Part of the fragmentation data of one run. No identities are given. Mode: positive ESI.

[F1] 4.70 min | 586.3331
87.0407:12 89.0563:57 111.0393:9 113.0545:10 131.0643:7 133.0796:100 134.0828:7 137.0537:9 155.0639:9 177.1034:34 437.2131:8 481.2393:10 525.2618:12 569.2877:8

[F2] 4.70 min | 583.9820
87.0406:16 89.0561:54 111.0391:8 113.0547:8 131.0639:8 133.0794:100 134.0837:7 137.0534:8 155.0626:9 177.1035:31 239.1370:6 481.2384:6 525.2610:6 569.2844:6

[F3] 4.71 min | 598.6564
87.0409:14 89.0564:53 111.0392:8 113.0547:9 131.0638:7 133.0797:100 137.0538:8 155.0616:9 177.1039:38 239.1384:8 327.1870:7 481.2385:10 525.2606:10 569.2899:9

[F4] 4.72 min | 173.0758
103.0509:2 115.0498:1 117.0651:1 130.0593:15 131.0623:1 143.0660:3 144.0742:60 145.0820:100 146.0851:8

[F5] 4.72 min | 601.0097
87.0411:13 89.0564:60 111.0395:7 113.0554:8 133.0801:100 134.0838:7 137.0538:8 155.0633:9 177.1040:37 393.1908:9 437.2157:11 481.2389:13 525.2635:14 569.2860:13

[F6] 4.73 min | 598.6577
87.0408:13 89.0565:61 113.0554:8 131.0650:8 133.0801:100 134.0828:6 137.0533:11 155.0635:9 177.1040:31 239.1390:6 327.1876:6 481.2393:9 525.2635:9 569.2856:7

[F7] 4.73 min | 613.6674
87.0413:11 89.0562:50 131.0646:8 133.0800:100 134.0836:7 137.0540:8 155.0629:8 177.1040:39 221.1279:7 393.1923:8 437.2152:9 481.2400:14 525.2629:16 569.2852:15

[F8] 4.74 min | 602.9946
87.0410:17 89.0566:54 113.0557:9 131.0643:7 133.0799:100 134.0829:7 137.0532:7 155.0641:7 177.1040:35 393.1889:9 437.2156:12 481.2393:15 525.2620:18 569.2870:15

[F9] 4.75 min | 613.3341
87.0409:14 89.0568:68 111.0402:7 113.0551:8 131.0651:9 133.0804:100 134.0842:8 137.0544:9 155.0638:9 177.1047:36 437.2155:8 481.2389:11 525.2635:14 569.2881:11

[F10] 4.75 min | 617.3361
87.0412:12 89.0566:54 131.0650:9 133.0804:100 137.0538:10 155.0635:9 177.1046:37 393.1929:9 437.2170:11 481.2415:18 525.2645:18 539.9810:17 569.2884:18 613.3126:13

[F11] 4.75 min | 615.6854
87.0412:16 89.0569:57 111.0398:7 113.0550:8 131.0647:8 133.0803:100 137.0540:9 155.0635:8 177.1044:32 437.2172:8 481.2401:11 525.2634:12 569.2870:10 613.3123:10

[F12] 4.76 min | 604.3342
87.0411:15 89.0570:73 113.0539:11 133.0803:100 134.0837:10 177.1045:36 221.1293:10 305.1437:9 393.1925:11 437.2193:12 481.2398:16 525.2656:22 526.2681:8 569.2868:18

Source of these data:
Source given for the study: food metagenome
MS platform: maXis
Study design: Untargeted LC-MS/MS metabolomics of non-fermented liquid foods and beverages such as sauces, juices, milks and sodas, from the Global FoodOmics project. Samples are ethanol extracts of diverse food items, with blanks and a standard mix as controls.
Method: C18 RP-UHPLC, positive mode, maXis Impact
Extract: ethanol
Data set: GFOP - Food - Plate8 normalLQ
Repository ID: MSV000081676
